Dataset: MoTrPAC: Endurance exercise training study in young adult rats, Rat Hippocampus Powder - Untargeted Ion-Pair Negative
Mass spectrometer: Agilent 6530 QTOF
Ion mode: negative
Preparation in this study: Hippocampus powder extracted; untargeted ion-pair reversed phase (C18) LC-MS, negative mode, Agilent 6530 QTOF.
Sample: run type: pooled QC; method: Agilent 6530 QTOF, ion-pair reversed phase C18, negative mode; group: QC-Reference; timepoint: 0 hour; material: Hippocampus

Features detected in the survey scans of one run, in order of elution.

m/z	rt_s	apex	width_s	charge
617.226	1022	1.9e3	8	-
510.255	1022	1.8e3	15	1
817.580	1022	1.6e3	20	-
255.233	1022	1.6e3	8	-
873.775	1022	1.5e3	5	-
538.198	1022	1.4e3	8	-
507.278	1022	1.1e3	14	-
1042.845	1022	1.1e3	14	-
1026.915	1022	9.5e2	7	-
977.774	1022	9.3e2	6	-
754.521	1022	9.3e2	7	-
1015.814	1022	8.9e2	13	-
428.252	1023	2.3e3	9	-
734.508	1023	1.5e3	10	-
513.230	1023	1.2e3	11	-
430.251	1023	1.1e3	5	-
696.255	1023	9.6e2	9	-
623.572	1023	8.3e2	6	-
964.493	1023	7.2e2	15	-
653.506	1024	1.6e3	7	-
702.202	1024	1.0e3	8	-
816.507	1024	9.3e2	16	-
705.177	1024	7.2e2	6	-
1089.836	1024	6.8e2	6	-
668.405	1026	2.0e3	7	-
605.407	1026	1.8e3	10	-
402.298	1026	1.1e3	44	-
561.239	1026	1.1e3	12	-
1090.844	1026	1.0e3	10	-
726.621	1026	8.7e2	10	-
1019.588	1026	7.4e2	12	-
700.515	1027	1.7e3	10	-
723.553	1027	1.7e3	5	-
572.313	1027	1.5e3	8	-
675.540	1027	1.2e3	8	-
454.266	1027	1.1e3	9	-
846.779	1027	7.7e2	12	-
619.567	1028	2.3e3	6	-
479.237	1028	2.2e3	9	-
1037.875	1028	2.1e3	8	1
558.265	1028	1.8e3	8	-
536.267	1028	1.3e3	5	-
726.531	1028	1.1e3	5	-
1021.496	1028	1.0e3	13	-
640.267	1028	1.0e3	7	-
834.651	1028	1.0e3	34	-
898.617	1028	9.8e2	17	-
1055.891	1029	1.8e3	7	1
451.291	1029	1.6e3	8	-
639.580	1029	9.1e2	8	-
564.213	1029	8.1e2	6	-
837.561	1029	7.8e2	13	-
708.545	1029	7.3e2	11	-
399.323	1029	7.0e2	29	-
555.290	1030	1.6e3	7	-
861.575	1030	1.2e3	13	-
576.377	1030	7.6e2	6	-
972.628	1030	7.5e2	9	-
580.365	1030	7.3e2	5	-
963.492	1031	1.7e3	12	-
879.519	1031	1.4e3	40	-
446.331	1031	1.1e3	9	-
909.616	1031	1.0e3	7	-
952.530	1031	8.4e2	8	-
491.322	1032	1.0e3	7	-
832.655	1032	9.6e2	15	-
904.556	1032	9.5e2	10	-
1020.597	1032	9.0e2	9	-
545.286	1032	8.7e2	12	-
130.945	1032	8.6e2	12	-
914.600	1032	8.3e2	12	-
677.997	1032	7.7e2	12	-
713.621	1033	2.0e3	27	-
958.624	1033	1.8e3	33	1
851.548	1033	1.8e3	10	-
776.575	1033	1.0e3	34	-
496.310	1033	9.3e2	11	-
877.666	1033	8.3e2	34	-
718.016	1033	6.8e2	9	-
928.537	1034	1.8e3	10	-
590.444	1034	1.6e3	6	-
910.633	1034	1.4e3	16	-
777.569	1034	1.1e3	6	-
832.562	1034	8.9e2	9	-
586.355	1034	7.6e2	6	-
706.562	1035	2.2e3	14	-
706.380	1035	1.4e3	10	-
907.549	1035	1.3e3	29	-
734.620	1036	1.6e3	26	-
748.603	1036	1.4e3	15	-
747.567	1036	1.4e3	20	-
373.312	1036	1.2e3	6	-
837.632	1036	8.5e2	4	-
931.757	1036	8.3e2	65	-
683.616	1036	7.6e2	10	-
873.574	1037	1.9e3	39	-
472.346	1037	1.7e3	5	-
861.566	1037	1.5e3	9	-
930.537	1037	8.5e2	7	-
752.541	1037	7.6e2	8	-
